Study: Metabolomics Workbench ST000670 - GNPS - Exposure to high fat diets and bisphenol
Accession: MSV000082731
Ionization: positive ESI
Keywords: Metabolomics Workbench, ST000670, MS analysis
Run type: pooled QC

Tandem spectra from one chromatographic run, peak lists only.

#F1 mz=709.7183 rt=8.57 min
LARGE (>30%): m/z 369.3521 698.6076
MEDIUM (10-30%): m/z 663.5655 671.6151
SMALL (<10%): m/z 88.1112 147.1151 161.1305 277.2163 295.2267 631.5616 671.5582 709.7181

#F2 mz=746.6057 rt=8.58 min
LARGE (>30%): m/z 727.5625 739.6323
MEDIUM (10-30%): m/z 369.3516 746.6080
SMALL (<10%): m/z 359.2185 739.5635

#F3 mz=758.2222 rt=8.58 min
LARGE (>30%): m/z 758.2206
MEDIUM (10-30%): m/z 299.0619 429.0893 503.1078
SMALL (<10%): m/z 147.0643 149.0442 184.0723 221.0836 225.0421 239.0942 281.0510 285.0095 295.1026 326.9651 341.0177 344.9766 355.0702 359.0289 369.1225 415.0369 727.5609 739.6349 741.1961 746.6068 755.7937

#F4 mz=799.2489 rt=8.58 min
LARGE (>30%): m/z 299.0613 758.2205 799.2486
MEDIUM (10-30%): m/z 59.0622 355.0712 359.0291 415.0351 429.0860 503.1087
SMALL (<10%): m/z 149.0434 167.0548 184.0730 221.0828 225.0423 239.0950 281.0536 283.0319 285.0091 341.0202 344.9759 418.9956 475.0049 758.5778

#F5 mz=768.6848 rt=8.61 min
LARGE (>30%): m/z 763.2220 763.6295
MEDIUM (10-30%): m/z 703.5623 750.6373 764.1749 764.2164 768.6841
SMALL (<10%): m/z 88.1127 184.0724 301.0582 302.0601 726.6298 727.5571 750.5665 763.5497

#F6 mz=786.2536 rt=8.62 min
LARGE (>30%): m/z 184.0726 786.2549
MEDIUM (10-30%): m/z 763.6328 764.1987
SMALL (<10%): m/z 310.3095 627.5530 645.6213 703.5645 726.6451 750.6411 763.2172 768.5806 768.6158 768.6849 784.0897

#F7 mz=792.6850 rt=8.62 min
LARGE (>30%): m/z 786.2512 786.6024
MEDIUM (10-30%): m/z 184.0724 792.6866
SMALL (<10%): m/z 88.1125 763.6346

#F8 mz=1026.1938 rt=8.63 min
LARGE (>30%): m/z 1026.1948
MEDIUM (10-30%): m/z 816.9944 905.0642 993.1344
SMALL (<10%): m/z 239.0947 299.0609 475.0012 534.9695 594.9374 601.5183 608.9873 613.4820 615.4939 683.0069 728.9232 742.9719 771.6141 786.2527 786.6016 792.6870 831.0432 895.7396 923.0743 930.6863 930.7715 994.1378 1009.1660 1011.1383

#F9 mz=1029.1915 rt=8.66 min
LARGE (>30%): m/z 828.6819 1029.1941
MEDIUM (10-30%): m/z 908.0638 996.1378 1012.1609
SMALL (<10%): m/z 184.0723 745.9767 819.9941 828.5516 834.0449 907.0602

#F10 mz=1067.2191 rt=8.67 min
LARGE (>30%): m/z 1029.1948
MEDIUM (10-30%): m/z 828.6891 908.0634 996.1377 1012.1632 1067.2225
SMALL (<10%): m/z 745.9809 819.9913 926.0787 1014.1485 1029.7291 1029.7742

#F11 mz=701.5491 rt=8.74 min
LARGE (>30%): m/z 579.5343 690.6396 701.5459
MEDIUM (10-30%): m/z 650.6437 658.6091 668.6560 694.6777
SMALL (<10%): m/z 333.2042 369.3503 370.3523 371.3586 581.5386 632.6369 656.5738 676.6619 694.5487 694.5984

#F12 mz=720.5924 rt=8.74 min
LARGE (>30%): m/z 369.3503 701.5446
MEDIUM (10-30%): m/z 333.2029 579.5320 690.6315
SMALL (<10%): m/z 317.2099 335.2181 370.3570 371.3594 650.6384 658.5992 668.6545 694.5680 694.6796 703.5624 720.5936
